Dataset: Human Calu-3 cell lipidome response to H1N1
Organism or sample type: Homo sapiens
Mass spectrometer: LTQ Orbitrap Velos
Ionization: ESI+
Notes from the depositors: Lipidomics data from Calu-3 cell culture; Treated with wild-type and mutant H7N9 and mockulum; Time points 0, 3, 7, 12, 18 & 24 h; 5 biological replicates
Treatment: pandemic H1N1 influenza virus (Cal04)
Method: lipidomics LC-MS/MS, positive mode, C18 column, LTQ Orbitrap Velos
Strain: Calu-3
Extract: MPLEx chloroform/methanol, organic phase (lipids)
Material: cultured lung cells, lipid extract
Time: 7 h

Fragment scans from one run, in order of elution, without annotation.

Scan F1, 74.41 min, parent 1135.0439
#m/z | Int.
470.4616 | 59
529.9929 | 149
563.5212 | 297
616.7086 | 141
687.8556 | 214
768.5022 | 141
852.9305 | 375
861.8770 | 647
895.2715 | 263
926.7864 | 248
1049.0615 | 141
1074.9559 | 564
1075.9904 | 230
1086.9415 | 250
1090.7057 | 134
1091.3624 | 340
1092.4830 | 450
1097.4169 | 266
1102.2440 | 121
1105.2388 | 116
1113.4146 | 292
1117.2704 | 999
1118.2454 | 843

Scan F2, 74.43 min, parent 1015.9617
#m/z | Int.
390.1906 | 197
425.1019 | 219
426.0020 | 141
526.2003 | 133
544.6036 | 123
591.5267 | 131
602.6015 | 222
603.6960 | 115
604.8246 | 425
631.6914 | 204
632.6139 | 151
646.6008 | 143
716.6752 | 888
783.6270 | 143
842.1912 | 149
896.4500 | 167
897.9703 | 105
954.9683 | 185
956.1293 | 311
961.9185 | 123
968.3546 | 137
973.5487 | 118
980.2821 | 103
983.7777 | 104
997.1870 | 185
997.9855 | 999
999.2761 | 362
1007.2341 | 229

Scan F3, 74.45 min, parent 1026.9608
#m/z | Int.
390.0282 | 133
450.0407 | 141
578.6027 | 56
600.5214 | 57
612.7153 | 81
614.6796 | 74
641.7114 | 74
643.8229 | 61
675.5046 | 64
678.8248 | 111
679.7333 | 189
686.7756 | 53
729.7374 | 85
743.6953 | 64
754.0844 | 62
770.4785 | 120
915.0830 | 63
938.9333 | 55
953.0874 | 69
966.9116 | 76
974.1831 | 65
980.9075 | 63
982.0343 | 59
990.3693 | 64
995.1333 | 73
1008.1503 | 357
1009.3018 | 469
1009.9847 | 999

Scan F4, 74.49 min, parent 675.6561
#m/z | Int.
95.0844 | 384
97.1000 | 999
99.1157 | 58
107.0838 | 44
109.0997 | 252
111.1154 | 541
121.0995 | 93
123.1153 | 133
125.1308 | 125
135.1145 | 90
137.1305 | 79
149.1301 | 64
265.2494 | 72
675.6562 | 414

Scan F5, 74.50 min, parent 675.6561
#m/z | Int.
177.1067 | 190
211.2222 | 168
239.2870 | 164
289.3171 | 225
307.2922 | 774
323.3253 | 400
337.3434 | 529
371.1546 | 154
373.3974 | 429
375.3427 | 266
391.3167 | 575
393.3627 | 379
401.4250 | 349
409.4881 | 313
419.4658 | 609
433.3238 | 143
435.4226 | 153
577.6984 | 161
615.4237 | 325
617.4305 | 180
629.6140 | 218
633.5811 | 130
639.4326 | 188
653.6391 | 192
656.5369 | 195
657.4594 | 999
658.6075 | 170
666.7496 | 166

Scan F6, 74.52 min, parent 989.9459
#m/z | Int.
331.0045 | 174
390.0335 | 178
426.2717 | 120
427.1752 | 296
490.4576 | 138
514.5656 | 124
575.6574 | 182
578.8724 | 129
604.5894 | 201
606.7494 | 307
663.0026 | 170
689.8441 | 228
690.8302 | 606
703.6571 | 135
705.1387 | 117
716.8022 | 344
841.7986 | 169
877.8910 | 231
912.9791 | 117
918.8827 | 165
929.8805 | 298
949.1594 | 155
954.8232 | 244
958.2440 | 124
971.5381 | 493
972.6353 | 999
973.4320 | 420
974.1694 | 140

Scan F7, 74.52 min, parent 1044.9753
#m/z | Int.
95.0842 | 356
97.1000 | 218
109.0997 | 250
111.1157 | 90
121.0996 | 128
123.1151 | 179
135.1155 | 141
151.1460 | 62
247.2330 | 72
265.2484 | 233
293.2803 | 78
388.0246 | 155
389.0226 | 110
390.0297 | 217
424.0006 | 61
426.0055 | 119
577.5117 | 130
605.5483 | 129
631.5547 | 395
633.5750 | 181
659.5841 | 200
661.6035 | 184
687.6132 | 68
689.6309 | 202
717.6621 | 491
743.6755 | 77
745.6953 | 999
771.7068 | 208

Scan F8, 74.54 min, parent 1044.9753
#m/z | Int.
390.0378 | 59
424.1682 | 66
426.0892 | 48
577.6062 | 198
603.6598 | 79
605.6445 | 116
631.6044 | 587
633.7502 | 227
659.7109 | 431
661.8113 | 353
687.8463 | 43
689.7819 | 206
715.8348 | 166
717.7517 | 711
719.7520 | 64
743.8235 | 197
745.8131 | 999
746.6176 | 42
771.8573 | 257
773.9308 | 144
799.6909 | 41
1010.0205 | 47
1026.7355 | 113
1028.0554 | 239

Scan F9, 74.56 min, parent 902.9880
#m/z | Int.
184.0828 | 99
461.4626 | 58
564.8340 | 58
575.5885 | 79
601.9493 | 98
602.6218 | 103
603.6499 | 999
605.6517 | 152
629.6501 | 172
719.6461 | 96
732.6439 | 98
760.9697 | 64
761.5872 | 93
784.5721 | 94
786.8171 | 64
790.9430 | 75
812.2913 | 61
814.7719 | 69
821.0483 | 119
842.9075 | 237
843.8284 | 604
844.6670 | 301
868.0695 | 76
872.2406 | 70
884.9279 | 408
885.9403 | 401
895.0715 | 74
897.2405 | 63

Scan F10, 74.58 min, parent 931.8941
#m/z | Int.
469.2483 | 74
535.5924 | 63
537.7589 | 80
544.3249 | 77
548.6725 | 73
563.6224 | 538
565.6260 | 89
574.6823 | 75
631.5416 | 91
632.6172 | 218
633.5408 | 110
643.4180 | 57
647.7552 | 204
648.7723 | 51
649.7681 | 358
663.6389 | 152
675.7014 | 999
703.7217 | 83
870.4840 | 79
871.7100 | 91
872.8007 | 387
873.9319 | 90
893.0327 | 78
896.8339 | 84
903.7350 | 49
913.8853 | 356
914.7882 | 279
923.8568 | 68

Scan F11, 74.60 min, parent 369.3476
#m/z | Int.
95.0844 | 51
109.0998 | 68
121.0996 | 33
123.1152 | 36
133.0994 | 24
135.1150 | 104
147.1148 | 126
149.1304 | 62
161.1304 | 130
163.1460 | 35
175.1457 | 65
189.1612 | 53
201.1607 | 25
203.1766 | 57
205.1920 | 24
215.1765 | 64
217.1920 | 23
219.2073 | 25
229.1919 | 35
233.2232 | 43
243.2073 | 65
247.2386 | 26
257.2230 | 54
259.2386 | 59
273.2544 | 36
287.2695 | 48
327.0736 | 79
369.3466 | 999

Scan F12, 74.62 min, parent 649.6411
#m/z | Int.
95.0844 | 436
97.1002 | 307
99.1154 | 174
109.0997 | 325
111.1158 | 143
113.1314 | 116
118.8763 | 46
123.1155 | 226
125.1304 | 53
137.1309 | 94
139.1100 | 54
151.1460 | 60
155.8052 | 45
156.1550 | 45
157.1236 | 65
175.1445 | 65
223.7594 | 63
239.2336 | 135
262.2343 | 48
278.2663 | 49
291.9614 | 51
297.2760 | 158
326.9973 | 56
409.3954 | 70
466.2296 | 47
537.2654 | 84
544.5109 | 50
649.6382 | 999

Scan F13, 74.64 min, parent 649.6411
#m/z | Int.
141.0985 | 108
155.1578 | 121
167.0759 | 89
197.1312 | 271
225.1851 | 137
239.1880 | 162
281.2924 | 202
324.3819 | 94
334.3166 | 103
393.3750 | 215
409.4956 | 106
443.4151 | 93
455.3676 | 166
521.3688 | 184
537.2880 | 218
551.5048 | 124
559.5989 | 109
575.3627 | 105
589.5065 | 514
591.1703 | 191
593.3565 | 308
601.6936 | 132
603.6161 | 106
614.9016 | 105
631.6512 | 999
632.5187 | 674
633.5901 | 118
640.2573 | 263

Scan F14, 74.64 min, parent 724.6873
#m/z | Int.
93.0687 | 65
95.0842 | 153
97.0992 | 71
105.0687 | 113
109.0999 | 109
117.0677 | 86
119.0837 | 147
121.0995 | 136
129.0522 | 143
131.0832 | 107
133.0830 | 86
133.0997 | 144
145.0968 | 64
147.1142 | 94
149.1301 | 73
157.0976 | 92
184.0712 | 98
185.0739 | 67
203.1760 | 194
266.2810 | 277
269.2224 | 115
334.6616 | 74
342.8590 | 65
361.2688 | 999
364.2558 | 474
391.9307 | 74
574.0415 | 75
706.7011 | 116

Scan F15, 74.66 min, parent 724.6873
#m/z | Int.
361.3447 | 466
364.3148 | 999
387.3308 | 54
416.3713 | 71
536.6292 | 44
622.4341 | 40
635.1489 | 70
664.5555 | 75
666.1063 | 103
681.4634 | 96
688.8066 | 46
689.7228 | 55
694.7900 | 69
705.8832 | 159
706.8076 | 469
707.6281 | 289
715.3954 | 60

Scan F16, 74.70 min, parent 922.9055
#m/z | Int.
429.3126 | 160
487.4500 | 211
522.4759 | 190
537.5448 | 377
611.4358 | 294
677.6414 | 386
718.1672 | 194
723.4388 | 404
733.7476 | 206
739.8762 | 270
775.4353 | 209
787.3680 | 217
790.7604 | 182
810.7966 | 275
824.9890 | 155
838.0227 | 399
850.6387 | 285
863.8203 | 999
865.0868 | 171
884.0527 | 194
886.3700 | 186
887.4612 | 561
896.1379 | 290
899.2357 | 268
904.5137 | 652
905.6456 | 714
907.1572 | 290
914.0010 | 335

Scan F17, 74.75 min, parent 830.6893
#m/z | Int.
184.0349 | 999

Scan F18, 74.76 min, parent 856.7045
#m/z | Int.
183.9720 | 999

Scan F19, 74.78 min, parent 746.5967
#m/z | Int.
183.9965 | 999
547.4037 | 81
605.6236 | 100
727.7474 | 57
728.8795 | 76
729.7770 | 52

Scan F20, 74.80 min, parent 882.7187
#m/z | Int.
184.0430 | 999
600.6428 | 57
658.7316 | 41
822.6780 | 72
864.1136 | 55
865.0665 | 55
865.7843 | 49
874.4619 | 53

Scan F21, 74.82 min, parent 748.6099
#m/z | Int.
184.0586 | 999
185.0326 | 95
364.2861 | 133
607.6466 | 40
730.6873 | 120
731.5818 | 91

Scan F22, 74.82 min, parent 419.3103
#m/z | Int.
95.0840 | 76
107.0840 | 46
109.1003 | 55
117.0678 | 64
123.0788 | 46
123.1156 | 48
135.0784 | 269
137.0948 | 42
149.0212 | 999
300.7253 | 40
360.8320 | 50

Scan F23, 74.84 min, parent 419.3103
#m/z | Int.
127.0616 | 550
149.0423 | 132
261.2125 | 44
275.0716 | 999
293.2333 | 378
359.2849 | 56
361.3059 | 63
401.3035 | 355
402.2682 | 162

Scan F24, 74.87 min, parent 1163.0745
#m/z | Int.
388.2449 | 401
448.0482 | 317
544.0131 | 220
592.2640 | 377
640.6720 | 248
713.6713 | 254
762.9204 | 379
861.9746 | 898
890.0634 | 337
906.1771 | 350
917.9576 | 224
941.3641 | 219
991.1178 | 228
994.1470 | 324
1049.0764 | 254
1059.3170 | 250
1091.3269 | 578
1101.1962 | 218
1102.9502 | 186
1104.5100 | 262
1114.2985 | 286
1117.8717 | 655
1121.3411 | 630
1129.9663 | 469
1134.5059 | 258
1145.4449 | 999
1154.1431 | 457
1161.0634 | 295

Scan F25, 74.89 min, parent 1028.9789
#m/z | Int.
388.1134 | 85
390.0748 | 186
425.8177 | 97
506.3982 | 78
589.8696 | 66
617.5702 | 86
633.5671 | 64
647.5846 | 104
673.7880 | 98
674.6356 | 76
701.7221 | 151
729.7590 | 176
730.9128 | 93
755.8232 | 174
833.0616 | 68
859.5306 | 62
968.8834 | 295
970.0364 | 68
981.2278 | 117
982.2344 | 80
986.1809 | 102
999.5381 | 111
1009.1986 | 104
1010.1520 | 89
1011.0323 | 391
1012.0277 | 842
1020.6895 | 126
1028.9872 | 999

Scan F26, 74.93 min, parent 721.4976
#m/z | Int.
184.0369 | 999
185.0369 | 96
661.5710 | 85
703.2417 | 77
703.9845 | 146
704.8370 | 60

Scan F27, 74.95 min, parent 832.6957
#m/z | Int.
183.9857 | 999
185.0885 | 197
562.3868 | 49
638.8870 | 45
754.6769 | 44
769.5840 | 47
814.8792 | 77
815.7087 | 73
824.7386 | 52

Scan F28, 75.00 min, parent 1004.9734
#m/z | Int.
563.6958 | 131
576.5638 | 114
606.6234 | 151
648.8589 | 142
703.9805 | 151
704.8400 | 133
705.7135 | 277
714.0598 | 140
724.7131 | 138
730.4711 | 251
735.6985 | 117
892.9628 | 218
920.8499 | 211
942.5791 | 123
945.1328 | 429
946.2645 | 236
947.9551 | 107
949.8755 | 130
957.6667 | 111
966.5306 | 365
970.1866 | 524
972.6571 | 158
975.8353 | 147
986.2203 | 468
986.8276 | 276
987.4486 | 386
988.1244 | 999
995.2142 | 209

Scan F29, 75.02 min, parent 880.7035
#m/z | Int.
183.9899 | 874
535.3511 | 50
579.5075 | 45
597.4801 | 43
625.8118 | 47
675.5903 | 70
697.8621 | 65
781.6333 | 51
821.0312 | 44
821.7642 | 999
838.1271 | 42
849.7490 | 57
862.2098 | 122
863.1958 | 70

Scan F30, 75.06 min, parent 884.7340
#m/z | Int.
184.0629 | 999
185.0612 | 64
410.4830 | 55
504.3467 | 98
506.5232 | 41
534.1045 | 53
601.6161 | 87
701.7408 | 44
743.8256 | 64
754.3887 | 70
755.4501 | 55
766.8384 | 43
772.7823 | 89
824.6827 | 147
825.8165 | 87
847.8553 | 55
852.1477 | 53
857.2009 | 99
866.6455 | 580
867.6643 | 126

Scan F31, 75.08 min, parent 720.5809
#m/z | Int.
184.0176 | 999
702.5927 | 167
703.5734 | 71

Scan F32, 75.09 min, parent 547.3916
#m/z | Int.
133.0840 | 110
193.0102 | 150
263.0155 | 51
305.1340 | 999

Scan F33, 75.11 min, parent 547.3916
#m/z | Int.
193.0343 | 49
305.1230 | 999
323.1795 | 247
417.2151 | 81
435.2370 | 694
489.3829 | 82
503.5211 | 41
529.5136 | 246
530.4448 | 582
538.3065 | 50

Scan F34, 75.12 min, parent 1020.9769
#m/z | Int.
95.0843 | 114
97.0999 | 78
109.0997 | 83
111.1154 | 48
123.1152 | 50
663.6188 | 999
719.6801 | 392

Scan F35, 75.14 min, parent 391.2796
#m/z | Int.
113.0787 | 280
148.9790 | 837
166.9655 | 205
261.0127 | 241
279.1018 | 999
373.2798 | 61

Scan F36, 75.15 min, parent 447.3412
#m/z | Int.
141.0527 | 657
289.0854 | 999
307.1789 | 281
389.2269 | 51
429.4229 | 220
430.2544 | 57

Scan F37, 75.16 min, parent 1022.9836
#m/z | Int.
95.0843 | 999
96.0876 | 219
97.1001 | 439
109.0997 | 682
110.1031 | 163
111.1154 | 218
119.0846 | 73
123.1153 | 315
124.1186 | 105
125.1302 | 62
137.1303 | 135
177.0816 | 71
266.9850 | 65
267.2642 | 77
314.8430 | 53
315.2795 | 55
326.8818 | 71
330.9580 | 78
388.0235 | 62
389.9293 | 55
476.2597 | 68
491.7892 | 55
663.6171 | 177
664.6232 | 546
665.6220 | 542
720.6830 | 157
721.6843 | 339
745.3339 | 66

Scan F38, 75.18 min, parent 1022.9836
#m/z | Int.
663.7230 | 335
664.7294 | 999
665.6931 | 735
719.8547 | 54
720.8318 | 208
721.7709 | 175

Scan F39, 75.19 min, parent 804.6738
#m/z | Int.
183.9854 | 999
786.8636 | 45

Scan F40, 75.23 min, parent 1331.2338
#m/z | Int.
273.1626 | 211
421.3607 | 182
587.0958 | 185
625.6990 | 302
635.1796 | 173
738.8094 | 189
784.1080 | 292
820.7134 | 173
887.1207 | 172
902.8221 | 272
906.8097 | 265
918.8582 | 229
954.1781 | 409
1033.4631 | 185
1138.2255 | 372
1159.0386 | 168
1164.1912 | 177
1175.8192 | 246
1192.2965 | 182
1224.6067 | 192
1229.8308 | 174
1271.8535 | 292
1272.8965 | 232
1275.6038 | 226
1296.5662 | 178
1313.6351 | 607
1314.4465 | 708
1315.4017 | 999

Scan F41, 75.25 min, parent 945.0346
#m/z | Int.
259.1331 | 119
350.3117 | 128
582.5608 | 119
588.4080 | 166
613.7294 | 114
621.3707 | 140
639.5583 | 167
641.4840 | 114
647.6753 | 155
688.4556 | 182
715.4829 | 132
740.9279 | 203
823.9176 | 151
864.0762 | 162
872.0693 | 123
885.4990 | 262
886.7277 | 476
899.8071 | 201
900.7491 | 146
901.9597 | 309
902.9094 | 212
908.2301 | 140
909.8607 | 326
912.3579 | 176
917.8959 | 115
926.5422 | 595
927.6152 | 901
928.2172 | 999

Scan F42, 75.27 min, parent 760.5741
#m/z | Int.
183.9963 | 999
505.1495 | 41
547.2983 | 53
742.7611 | 139
743.7692 | 126

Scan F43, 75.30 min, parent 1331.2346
#m/z | Int.
448.8909 | 190
560.4478 | 153
572.4751 | 194
613.8698 | 207
663.6168 | 183
687.3767 | 144
709.6545 | 311
732.5805 | 115
805.9728 | 280
817.9611 | 223
899.0396 | 223
903.6830 | 396
933.1636 | 248
956.9778 | 328
983.6984 | 273
1083.1597 | 223
1093.9996 | 176
1158.5181 | 289
1220.0378 | 399
1269.3757 | 234
1270.6016 | 310
1275.2076 | 216
1278.3175 | 590
1292.4984 | 176
1294.4301 | 167
1295.6721 | 182
1313.4440 | 999
1314.3164 | 448

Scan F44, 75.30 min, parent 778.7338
#m/z | Int.
124.9981 | 71
184.0705 | 999
185.0742 | 197
186.0745 | 85

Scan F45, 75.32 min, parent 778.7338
#m/z | Int.
184.0100 | 799
185.0847 | 498
202.9903 | 215
283.3431 | 196
342.6757 | 153
367.2994 | 161
386.3311 | 170
390.2853 | 238
392.1873 | 301
444.1858 | 160
459.3956 | 280
541.6407 | 276
592.2661 | 164
666.6763 | 155
673.2761 | 129
718.4843 | 545
719.5463 | 147
720.7168 | 216
730.3560 | 218
735.5490 | 546
743.0962 | 227
744.4104 | 171
747.6908 | 851
749.0518 | 352
750.7975 | 271
760.8340 | 999
761.6647 | 883
762.6268 | 251

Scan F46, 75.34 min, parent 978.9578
#m/z | Int.
390.0928 | 248
574.6238 | 371
579.5584 | 250
627.6672 | 254
630.6794 | 198
648.6095 | 203
649.7031 | 412
663.7900 | 270
669.7031 | 253
674.5707 | 409
678.0346 | 443
697.9396 | 254
705.8743 | 529
801.8156 | 248
893.8130 | 427
894.9199 | 688
907.1632 | 320
918.6688 | 455
920.0585 | 285
921.7761 | 258
940.9669 | 244
943.0815 | 651
945.3462 | 424
946.8672 | 445
960.2515 | 299
960.9620 | 999
961.8356 | 826
970.4683 | 325

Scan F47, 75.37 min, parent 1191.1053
#m/z | Int.
388.0840 | 73
490.1818 | 140
569.1713 | 42
608.3040 | 172
614.5244 | 101
685.5267 | 128
831.5804 | 65
889.9926 | 419
917.8422 | 375
1080.7759 | 194
1101.3177 | 94
1117.0887 | 89
1129.5664 | 132
1130.8376 | 110
1134.0909 | 144
1142.6517 | 60
1146.2720 | 129
1148.6108 | 272
1149.2976 | 52
1160.9678 | 69
1173.1864 | 999

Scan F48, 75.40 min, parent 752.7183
#m/z | Int.
91.0529 | 137
93.0686 | 161
95.0845 | 202
105.0686 | 106
107.0840 | 144
109.0998 | 130
119.0836 | 232
121.0993 | 218
123.0786 | 72
129.0531 | 122
133.0840 | 313
133.0994 | 211
135.1144 | 75
147.1139 | 132
184.0689 | 91
203.1758 | 171
233.1879 | 110
269.2207 | 69
277.2129 | 163
294.3109 | 169
316.8993 | 98
361.2688 | 999
364.2574 | 218
389.2993 | 998
392.2862 | 383
398.9893 | 299
399.9924 | 216
400.9907 | 745

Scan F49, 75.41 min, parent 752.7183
#m/z | Int.
309.2615 | 46
361.3529 | 211
364.3312 | 212
369.3683 | 47
389.3423 | 192
392.3360 | 999
611.6870 | 87
656.3423 | 49
658.3898 | 45
692.3307 | 114
693.8779 | 185
694.8258 | 80
703.8220 | 52
709.4457 | 62
716.5239 | 62
717.9999 | 45
722.7722 | 41
724.8927 | 68
734.6360 | 539
735.5706 | 590
736.6313 | 50
743.2599 | 60

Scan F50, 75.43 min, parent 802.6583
#m/z | Int.
184.0375 | 999
766.9347 | 50
784.6885 | 115

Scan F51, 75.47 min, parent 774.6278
#m/z | Int.
184.0545 | 999
185.0738 | 43
751.9845 | 42
756.7937 | 86
